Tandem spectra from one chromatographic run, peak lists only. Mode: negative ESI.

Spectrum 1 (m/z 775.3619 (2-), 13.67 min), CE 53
<pre>
156.9997	23.0
195.4320	32.7
243.6220	25.7
337.7320	35.2
350.3798	35.7
350.9609	42.6
357.3521	35.5
427.1907	34.4
776.8654	100.0
779.4868	46.5
939.7094	44.9
1319.2341	48.8
1325.7562	41.3
1480.2379	47.2
</pre>

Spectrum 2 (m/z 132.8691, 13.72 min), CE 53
<pre>
55.4914	4.8
110.0164	6.8
115.0045	7.2
132.8692	100.0
</pre>

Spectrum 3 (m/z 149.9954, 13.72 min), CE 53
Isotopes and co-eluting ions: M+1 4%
<pre>
51.2875	60.5
51.9451	46.5
65.7269	50.8
68.2116	48.1
73.1156	46.6
76.9651	48.7
90.2781	50.8
116.6960	55.8
119.8102	53.6
147.6570	52.9
149.9957	100.0
</pre>

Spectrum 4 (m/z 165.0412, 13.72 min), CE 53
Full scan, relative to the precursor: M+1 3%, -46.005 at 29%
<pre>
61.9393	29.2
62.9454	35.7
75.0091	100.0
97.9218	33.6
104.1220	36.6
122.9751	32.7
128.9129	34.3
143.1475	37.1
165.0410	69.9
</pre>

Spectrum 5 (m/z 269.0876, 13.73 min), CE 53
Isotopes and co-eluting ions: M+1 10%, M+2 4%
<pre>
60.0465	31.9
79.9475	35.3
89.0250	100.0
148.9485	46.2
225.0862	39.3
</pre>

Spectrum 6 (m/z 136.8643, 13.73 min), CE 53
<pre>
50.0835	14.9
53.5218	19.1
82.5783	18.5
85.3994	19.1
93.0356	100.0
114.7561	18.5
136.8642	60.8
</pre>

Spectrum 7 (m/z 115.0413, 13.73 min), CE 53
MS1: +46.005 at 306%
<pre>
83.0876	93.8
113.1755	100.0
</pre>

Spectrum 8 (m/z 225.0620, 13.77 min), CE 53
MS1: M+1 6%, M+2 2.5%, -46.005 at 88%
<pre>
59.0137	71.5
89.0250	79.3
91.9723	100.0
91.9772	76.1
93.0774	45.4
187.9650	48.7
</pre>

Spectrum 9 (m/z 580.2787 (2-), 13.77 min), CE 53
<pre>
91.2903	62.8
91.9748	94.1
96.8462	65.6
118.3394	64.4
123.1880	71.4
191.4747	70.4
197.3608	72.1
198.3585	91.2
242.5184	65.7
303.0808	72.7
321.8341	85.2
1047.5458	100.0
</pre>

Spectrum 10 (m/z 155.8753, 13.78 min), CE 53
<pre>
57.9754	100.0
64.9896	20.9
77.0632	17.8
116.0226	18.9
121.0657	20.0
155.8763	25.5
</pre>

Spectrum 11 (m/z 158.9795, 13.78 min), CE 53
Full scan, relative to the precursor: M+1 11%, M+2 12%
<pre>
54.4621	38.2
55.5751	34.3
65.3311	40.2
84.2789	42.6
102.9899	100.0
125.8083	48.1
130.9853	93.7
132.1763	40.7
</pre>

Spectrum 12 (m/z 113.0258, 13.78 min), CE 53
<pre>
68.0325	7.7
68.5803	7.4
68.9957	100.0
76.4521	7.1
82.0590	8.2
96.7709	9.4
104.7911	9.1
</pre>

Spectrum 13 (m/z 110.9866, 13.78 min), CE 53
<pre>
50.9298	12.2
52.6186	13.9
56.1393	13.9
56.5145	13.2
58.5824	12.6
63.5504	15.9
67.4550	14.1
70.8033	16.5
78.9594	100.0
83.5947	13.0
89.4316	17.7
89.9168	15.8
</pre>

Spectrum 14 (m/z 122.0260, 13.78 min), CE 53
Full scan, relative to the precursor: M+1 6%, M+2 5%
<pre>
61.9882	61.4
93.8599	43.2
94.0308	100.0
122.0260	70.2
</pre>

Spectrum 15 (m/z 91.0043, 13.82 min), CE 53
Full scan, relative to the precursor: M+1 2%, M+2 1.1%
<pre>
52.9729	91.4
57.3591	89.0
58.3749	84.9
59.2978	100.0
73.5967	87.0
83.6825	97.4
</pre>

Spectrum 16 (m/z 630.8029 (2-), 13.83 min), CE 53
<pre>
156.8637	11.9
168.5108	11.4
341.8601	14.1
379.4353	12.0
414.1147	12.7
452.5496	13.5
594.0373	13.2
630.8046	100.0
</pre>

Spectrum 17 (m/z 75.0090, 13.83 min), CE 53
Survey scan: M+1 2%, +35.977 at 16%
<pre>
53.4797	6.4
58.2930	7.1
75.0089	100.0
</pre>

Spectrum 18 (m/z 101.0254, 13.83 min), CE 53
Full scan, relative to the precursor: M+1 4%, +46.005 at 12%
<pre>
59.0137	63.7
73.0296	100.0
91.9755	65.2
101.0256	76.4
</pre>

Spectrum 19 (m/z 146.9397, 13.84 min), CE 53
<pre>
54.6105	13.5
61.9883	100.0
63.3760	16.2
83.0746	13.7
89.0251	27.3
97.4557	11.4
110.5192	13.3
114.7447	12.7
118.7000	14.2
142.6959	14.6
</pre>

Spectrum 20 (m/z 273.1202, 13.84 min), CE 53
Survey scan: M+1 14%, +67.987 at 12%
<pre>
53.9111	67.5
55.1714	58.5
273.1211	100.0
</pre>

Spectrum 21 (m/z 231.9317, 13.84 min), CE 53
<pre>
56.4922	56.7
63.5104	61.8
67.2891	68.5
83.4333	62.5
90.3788	83.1
91.9741	100.0
100.2340	66.3
130.2869	70.3
137.2053	77.4
211.2287	78.9
</pre>

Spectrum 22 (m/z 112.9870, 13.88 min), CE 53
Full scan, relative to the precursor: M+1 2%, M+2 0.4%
<pre>
56.8957	10.7
57.0148	10.3
68.9957	100.0
91.9762	12.3
106.9473	9.9
</pre>

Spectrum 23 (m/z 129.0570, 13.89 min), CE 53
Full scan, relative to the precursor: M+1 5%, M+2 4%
<pre>
52.3253	68.4
81.8946	84.9
84.9437	100.0
85.7644	73.2
86.3954	80.6
93.6482	86.1
93.7655	90.3
105.4765	78.5
112.4131	81.8
115.1855	89.3
</pre>

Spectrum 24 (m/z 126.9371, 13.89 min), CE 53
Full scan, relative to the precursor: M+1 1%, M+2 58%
<pre>
58.2621	44.4
72.3239	48.2
81.4249	51.7
82.9464	100.0
91.8817	52.5
109.4818	53.9
</pre>

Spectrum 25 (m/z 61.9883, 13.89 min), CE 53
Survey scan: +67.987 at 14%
<pre>
61.9883	100.0
</pre>

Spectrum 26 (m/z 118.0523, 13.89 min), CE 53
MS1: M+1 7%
<pre>
72.0094	36.6
74.0250	100.0
91.9759	76.4
118.0522	46.8
</pre>

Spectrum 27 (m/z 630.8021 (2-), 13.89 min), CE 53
<pre>
89.2876	77.1
91.9760	100.0
97.3506	78.5
130.0635	88.8
157.3324	80.8
321.0964	76.7
630.8037	92.9
1191.0228	99.2
</pre>

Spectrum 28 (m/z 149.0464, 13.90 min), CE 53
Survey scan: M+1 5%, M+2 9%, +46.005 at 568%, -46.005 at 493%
<pre>
89.0250	100.0
91.9766	74.1
112.9000	51.5
119.1120	64.2
</pre>

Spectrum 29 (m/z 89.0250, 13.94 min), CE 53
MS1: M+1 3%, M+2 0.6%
<pre>
71.0139	3.1
87.0093	2.1
89.0251	100.0
</pre>

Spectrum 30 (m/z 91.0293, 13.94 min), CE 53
<pre>
50.8883	26.4
52.4848	23.2
67.8157	27.6
82.6550	30.5
88.5128	28.3
91.0298	100.0
</pre>

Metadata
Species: Rattus norvegicus
Instrument: Thermo Q Exactive Orbitrap
Study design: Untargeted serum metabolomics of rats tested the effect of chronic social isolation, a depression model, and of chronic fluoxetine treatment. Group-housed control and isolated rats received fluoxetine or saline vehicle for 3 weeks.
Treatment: fluoxetine
Material: serum
Time: 3 weeks treatment
Health: control (group housed)
Dose: 15 mg/kg/day
Project: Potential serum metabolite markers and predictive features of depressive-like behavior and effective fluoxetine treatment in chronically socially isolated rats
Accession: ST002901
